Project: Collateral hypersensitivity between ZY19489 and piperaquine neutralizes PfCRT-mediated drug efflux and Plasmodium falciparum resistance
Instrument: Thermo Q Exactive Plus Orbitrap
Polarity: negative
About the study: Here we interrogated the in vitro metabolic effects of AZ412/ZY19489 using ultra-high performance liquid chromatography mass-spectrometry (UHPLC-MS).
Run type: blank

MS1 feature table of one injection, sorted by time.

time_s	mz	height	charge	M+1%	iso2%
906	123.624	1.1e5	-	-	-
906	495.081	1.1e5	-	-	-
906	213.077	1.1e5	-	-	-
906	344.136	6.0e4	-	-	-
907	333.111	3.7e5	1	18	28
907	138.020	1.2e5	-	-	-
907	360.130	7.9e4	-	-	-
908	163.061	3.6e5	-	-	-
908	284.114	2.5e5	1	11	-
908	246.135	1.0e5	-	-	-
908	293.140	6.5e4	-	-	-
908	224.866	5.6e4	-	-	-
908	129.056	3.5e5	-	-	-
909	187.061	2.1e5	-	-	-
909	245.120	8.1e4	-	-	-
910	141.092	2.1e5	-	-	-
910	333.192	1.4e5	-	-	-
911	202.113	4.5e5	1	8	40
911	326.202	2.4e5	-	-	-
911	248.116	1.6e5	-	-	-
911	317.120	1.2e5	-	-	-
911	271.120	1.2e5	-	-	-
911	287.129	1.1e5	-	-	-
911	217.125	1.1e5	-	-	-
911	175.061	8.7e4	-	-	-
911	277.130	5.8e4	-	-	-
911	247.117	5.0e5	1	10	65
911	241.106	3.6e5	1	11	-
911	264.131	3.5e5	1	9	18
911	246.120	2.7e5	-	-	-
911	239.090	1.8e5	-	-	-
911	316.124	1.3e5	-	-	-
911	185.099	1.1e5	-	-	-
911	392.266	1.0e5	-	-	-
911	293.119	9.5e4	-	-	-
911	286.133	9.4e4	-	-	-
911	292.123	7.5e4	-	-	-
911	402.250	6.8e4	-	-	-
911	341.195	6.6e4	-	-	-
911	339.179	6.6e4	-	-	-
911	332.208	6.5e4	-	-	-
911	251.108	6.3e4	-	-	-
911	261.115	5.7e4	-	-	-
912	358.224	1.9e5	-	-	-
912	357.049	1.3e5	-	-	-
912	317.197	7.8e4	-	-	-
912	139.077	1.7e5	-	-	-
912	207.101	7.4e4	-	-	-
912	219.105	6.0e4	-	-	-
913	263.112	2.8e5	-	-	-
913	224.129	2.5e5	1	15	-
913	214.145	2.0e5	-	-	-
913	386.255	2.0e5	1	23	-
913	315.182	1.3e5	-	-	-
913	172.062	5.9e4	-	-	-
914	261.096	2.9e5	-	-	-
914	167.071	2.1e5	-	-	-
914	262.115	1.3e5	-	-	-
914	113.097	8.5e4	-	-	-
914	159.108	7.2e4	-	-	-
914	384.240	2.2e5	1	20	-
914	260.100	1.4e5	-	-	-
914	401.339	1.1e5	-	-	-
914	316.213	1.0e5	-	-	-
915	242.140	2.6e5	1	15	-
915	242.213	9.5e4	-	-	-
916	131.071	2.6e5	-	-	-
916	219.087	2.4e5	-	-	-
916	258.135	2.1e5	-	-	-
916	170.119	4.3e5	-	-	-
916	186.077	4.1e5	1	9	-
916	264.137	2.0e5	1	15	42
916	294.170	1.8e5	-	-	-
916	284.223	1.4e5	-	-	-
916	171.012	8.7e4	-	-	-
916	159.117	7.0e4	-	-	-
917	143.108	4.5e5	-	-	-
917	198.114	4.0e5	-	-	-
917	345.276	2.4e5	1	20	-
917	180.103	1.1e5	-	-	-
917	332.189	5.9e4	-	-	-
918	300.144	7.0e4	-	-	-
918	357.142	1.5e5	-	-	-
918	169.062	1.3e5	-	-	-
918	204.124	7.8e4	-	-	-
919	203.093	2.4e5	-	-	-
919	357.203	1.7e5	-	-	-
920	453.213	3.0e5	1	25	-
920	484.219	9.6e4	-	-	-
920	367.138	8.7e4	-	-	-
920	300.146	8.1e4	-	-	-
920	282.099	7.8e4	-	-	-
921	439.159	2.5e5	1	16	-
921	495.081	2.0e5	1	19	-
921	212.093	1.8e5	-	-	-
921	387.130	1.3e5	-	-	-
921	395.102	1.3e5	-	-	-
921	179.481	1.3e5	-	-	-
921	401.182	1.3e5	-	-	-
921	123.014	1.2e5	-	-	-
921	337.147	1.2e5	-	-	-
921	286.130	9.0e4	-	-	-
921	793.223	8.9e4	1	58	-
921	256.156	7.1e4	-	-	-
921	373.150	6.7e4	-	-	-
921	214.109	6.6e4	-	-	-
921	241.108	6.2e4	-	-	-
921	358.169	5.8e4	-	-	-
921	116.929	5.7e4	-	-	-
921	419.172	5.6e4	-	-	-
921	323.131	3.9e5	1	16	24
921	191.093	3.8e5	-	-	-
921	360.130	3.8e5	1	15	-
921	344.136	2.4e5	-	-	-
921	189.094	1.9e5	-	-	-
921	480.088	1.7e5	-	-	-
921	130.944	1.6e5	-	-	-
921	602.266	1.6e5	-	-	-
921	322.135	1.3e5	-	-	-
921	363.143	9.8e4	-	-	-
921	901.405	9.2e4	1	53	-
921	621.273	8.6e4	1	41	-
921	216.051	8.6e4	-	-	-
921	595.276	8.2e4	-	-	-
921	110.976	8.0e4	-	-	-
921	154.051	8.0e4	-	-	-
921	153.092	7.3e4	-	-	-
921	399.166	6.7e4	-	-	-
921	232.105	6.5e4	-	-	-
921	371.171	6.1e4	-	-	-
921	278.942	6.0e4	-	-	-
921	344.208	5.9e4	-	-	-
921	319.177	5.8e4	-	-	-
922	395.111	1.6e5	-	-	-
922	187.061	1.4e5	-	-	-
922	197.082	1.4e5	-	-	-
922	227.090	1.3e5	-	-	-
922	166.087	1.3e5	-	-	-
922	374.255	1.2e5	1	25	-
922	305.197	9.1e4	-	-	-
922	313.183	5.7e4	-	-	-
922	387.166	1.0e5	-	-	-
922	152.072	9.3e4	-	-	-
923	235.097	9.6e4	-	-	-
923	258.207	7.3e4	-	-	-
923	259.097	5.9e4	-	-	-
923	359.255	5.7e4	-	-	-
923	251.112	2.5e5	-	-	-
923	226.070	1.9e5	-	-	-
923	219.087	1.5e5	-	-	-
924	215.093	2.2e5	1	11	-
924	250.115	1.3e5	-	-	-
924	257.151	6.2e4	-	-	-
925	186.114	4.0e5	1	12	-
925	181.123	1.6e5	-	-	-
925	116.072	8.8e4	-	-	-
925	250.091	6.0e4	-	-	-
926	230.140	9.2e4	-	-	-
926	272.223	6.2e4	-	-	-
926	167.035	1.8e5	-	-	-
926	184.134	1.0e5	-	-	-
926	155.011	6.2e4	-	-	-
927	188.093	2.2e5	-	-	-
927	261.134	1.4e5	-	-	-
927	197.023	1.3e5	-	-	-
927	196.026	1.2e5	-	-	-
927	219.028	8.4e4	-	-	-
927	290.198	7.1e4	-	-	-
927	342.013	6.5e4	-	-	-
927	217.035	6.4e4	-	-	-
928	218.031	1.3e5	-	-	-
928	220.027	1.1e5	-	-	-
928	221.023	8.6e4	-	-	-
929	168.103	3.3e5	1	10	-
929	200.953	2.0e5	-	-	-
929	256.960	7.2e4	-	-	-
929	214.969	7.1e4	-	-	-
929	262.038	6.3e4	-	-	-
929	230.103	1.3e5	-	-	-
929	238.038	7.6e4	-	-	-
929	243.124	6.6e4	-	-	-
929	239.034	5.7e4	-	-	-
930	328.250	1.0e5	-	-	-
930	281.122	9.2e4	-	-	-
930	276.107	8.3e4	-	-	-
930	228.132	6.5e4	-	-	-
931	260.114	6.5e4	-	-	-
932	468.224	1.2e5	1	27	-
933	337.147	1.2e5	-	-	-
933	480.088	9.9e4	-	-	-
933	473.239	5.8e4	1	31	-
934	481.084	3.9e5	1	16	4
934	457.245	3.0e5	1	31	5
934	443.229	2.3e5	1	20	-
934	439.159	1.9e5	-	-	-
934	360.130	1.7e5	1	18	-
934	793.223	1.2e5	-	-	-
934	453.213	1.1e5	1	26	-
934	344.136	9.6e4	-	-	-
934	457.208	9.2e4	1	24	-
934	322.135	8.8e4	-	-	-
934	395.111	7.2e4	1	22	-
934	395.152	7.0e4	1	19	-
934	465.230	6.2e4	1	30	-
934	323.131	3.4e5	1	18	24
934	602.266	2.8e5	-	-	-
934	495.081	2.2e5	1	20	-
934	326.161	7.1e4	-	-	-
935	385.187	2.3e5	1	20	-
935	596.280	1.2e5	1	19	-
935	401.182	8.7e4	-	-	-
936	299.140	2.3e5	1	22	-
936	297.081	6.6e4	-	-	-
937	595.276	3.3e5	-	-	-
937	521.983	2.4e5	1	11	-
937	455.229	2.1e5	1	30	-
937	297.128	1.7e5	1	20	-
937	300.218	9.7e4	1	21	-
937	367.138	8.7e4	1	16	25
937	381.137	5.6e4	-	-	-
938	297.099	9.1e4	-	-	-
938	413.141	6.2e4	-	-	-
938	411.145	8.2e4	-	-	-
938	431.151	6.9e4	-	-	-
939	410.149	6.7e4	-	-	-
940	303.192	3.2e5	1	15	-
940	272.151	9.5e4	1	13	-
940	290.161	7.4e4	1	16	-
941	286.166	3.2e5	1	15	-
942	482.962	7.4e4	1	10	-
942	299.234	7.2e4	1	19	-
943	264.952	1.5e5	-	-	-
945	282.148	1.9e5	1	13	33
945	360.182	7.9e4	1	12	21
945	306.192	7.9e4	1	17	-
945	350.181	7.8e4	1	12	-
945	406.281	7.5e4	1	24	-
946	272.168	7.4e4	1	20	-
946	359.185	6.6e4	-	-	-
946	292.177	6.0e4	1	16	-
948	527.971	1.2e5	1	11	-
948	314.234	6.9e4	1	20	-
948	681.954	6.5e4	1	12	-
949	357.276	1.1e5	1	21	-
954	300.255	2.1e5	1	19	-
954	411.396	1.1e5	1	28	-
954	313.130	3.9e5	1	16	-
954	373.151	3.5e5	1	19	2
954	293.140	8.4e4	1	19	-
956	337.287	5.7e4	1	20	-
957	290.198	6.5e4	-	-	-
957	266.213	5.8e4	1	18	-
958	391.268	1.2e5	1	15	36
960	392.264	2.8e5	1	16	2
961	415.355	2.5e5	1	26	3
961	266.104	6.8e4	1	12	-
963	347.256	1.2e5	1	19	-
963	343.261	8.3e4	1	19	-
963	361.271	4.5e5	1	19	2
965	275.069	1.5e5	1	13	-
965	256.229	2.9e5	1	16	-
971	272.223	7.3e4	1	14	-
972	333.112	2.1e5	1	19	32
972	411.145	1.9e5	1	9	25
972	323.131	1.8e5	1	15	21
972	410.149	1.5e5	1	13	15
972	481.085	9.4e4	1	18	-
972	603.262	8.7e4	1	35	-
972	495.081	8.5e4	1	15	-
972	367.138	7.1e4	1	13	21
972	439.159	6.1e4	1	24	-
973	385.187	6.5e4	1	21	-
975	272.114	2.8e5	1	12	-
978	260.187	1.2e5	1	15	-
979	399.323	2.5e5	1	25	-
979	270.208	2.4e5	1	16	-
979	340.261	8.2e4	1	19	14
980	356.209	1.5e5	1	21	-
980	385.308	1.4e5	1	22	-
982	268.228	1.3e5	1	17	-
982	300.218	1.2e5	-	-	-
982	256.119	9.0e4	-	-	-
983	270.135	1.8e5	1	12	-
983	254.213	1.4e5	1	15	-
984	263.035	2.8e5	-	-	-
984	261.042	2.6e5	-	-	-
984	302.198	2.2e5	1	17	-
984	260.046	8.6e4	-	-	-
984	305.049	7.9e4	-	-	-
984	475.355	7.8e4	1	30	-
984	350.198	6.9e4	1	21	-
984	437.303	5.7e4	1	30	-
984	308.151	5.6e4	1	19	-
985	262.038	4.2e5	-	-	-
985	293.080	2.8e5	1	18	-
985	364.214	2.5e5	1	22	-
985	378.229	1.1e5	1	20	-
985	382.224	1.0e5	1	22	-
985	306.045	1.0e5	-	-	-
985	309.135	7.8e4	1	14	-
985	307.042	6.1e4	-	-	-
985	293.035	5.8e4	-	-	-
986	298.239	1.3e5	1	17	-
986	260.151	7.8e4	1	14	-
986	314.234	5.7e4	-	-	-
988	292.139	6.9e4	-	-	-
989	316.141	1.2e5	1	14	-
990	397.308	1.6e5	1	24	-
990	284.224	1.1e5	1	18	-
991	273.182	8.5e4	1	14	-
991	263.112	5.7e4	-	-	-
991	355.297	5.7e4	1	25	-
992	415.318	1.2e5	1	24	-
992	250.182	1.0e5	1	19	-
993	285.255	1.1e5	1	15	-
995	358.224	1.2e5	1	19	-
995	515.407	7.2e4	1	36	-
995	458.313	6.5e4	1	24	-
997	273.113	5.2e5	1	8	16
997	265.127	4.6e5	1	9	2
997	272.117	3.8e5	1	9	18
997	327.199	3.1e5	1	18	-
997	264.131	2.2e5	1	9	19
997	388.271	2.1e5	1	24	-
997	341.195	1.2e5	1	22	11
997	333.192	1.1e5	1	17	-
997	357.049	1.1e5	1	10	-
997	317.120	1.1e5	-	-	-
997	316.124	1.0e5	-	-	-
997	271.121	1.0e5	-	-	-
997	287.129	9.8e4	1	9	-
997	432.261	9.5e4	1	22	-
997	326.202	7.5e4	1	13	72
997	402.250	6.7e4	1	23	-
997	286.133	6.3e4	-	-	-
997	499.412	6.1e4	1	36	-
997	332.208	6.1e4	1	18	-
999	517.423	2.1e5	1	29	5
999	446.349	7.5e4	1	29	-
999	456.297	5.7e4	1	26	-
1000	296.187	2.7e5	1	18	-
1001	392.265	1.4e5	1	15	-
1001	391.268	5.8e4	-	-	-
1002	261.135	1.3e5	1	13	-
1003	395.292	6.9e4	-	-	-
1003	533.418	6.3e4	1	33	-
1003	256.156	1.7e5	1	14	-
1003	290.198	6.8e4	1	17	-
1004	300.218	1.1e5	1	19	-
1004	292.177	7.6e4	1	17	-
1005	360.182	2.0e5	1	12	10
1005	350.219	6.9e4	1	18	-
1005	282.148	2.0e5	1	13	33
1005	359.186	1.4e5	1	14	16
1005	272.168	1.0e5	-	-	-
1005	387.287	9.2e4	1	22	-
1005	306.193	6.5e4	1	16	-
1005	404.266	6.2e4	1	21	-
1006	264.245	7.9e4	1	18	-
1008	287.198	3.9e5	1	16	-
1008	300.182	8.6e4	1	17	-
1011	393.290	6.1e4	1	21	30
1012	268.229	1.8e5	1	17	-
1015	259.167	3.9e5	1	13	-
1015	355.141	8.2e4	1	18	-
1018	328.250	6.8e4	1	20	-
1018	279.107	7.1e4	1	8	-
1018	264.161	6.5e4	1	17	-
1022	306.154	5.9e4	-	-	-
1022	413.339	1.1e5	1	23	-
1024	459.308	7.9e4	1	26	-
1024	317.158	3.8e5	1	2	25
1024	294.133	1.5e5	1	15	-
1024	425.267	6.0e4	1	21	-
1026	302.197	3.1e5	1	18	-
1026	326.198	1.7e5	1	18	-
1029	285.255	2.3e5	1	17	-
1029	345.276	1.8e5	1	21	-
1029	355.261	3.9e5	1	21	-
1032	258.135	1.5e5	1	14	-
1035	254.140	4.2e5	1	15	-
1035	268.119	2.6e5	1	14	-
1035	401.339	1.0e5	1	27	-
1035	355.297	6.3e4	1	20	-
1035	392.264	1.8e5	1	16	-
1035	391.268	9.0e4	1	17	32
1036	355.140	1.1e5	1	17	-
1038	404.287	9.5e4	-	-	-
1038	382.258	8.6e4	1	21	-
1038	434.271	8.2e4	1	16	-
1038	433.275	6.6e4	1	13	20
1039	268.192	1.3e5	1	16	-
1039	503.388	9.2e4	1	28	-
1039	250.181	8.3e4	1	18	-
1039	314.270	5.9e4	-	-	-
1040	459.381	9.1e4	1	28	-
1040	333.151	7.3e4	-	-	-
1041	317.245	2.4e5	1	19	-
1041	290.140	5.8e4	-	-	-
1042	334.147	6.3e4	-	-	-
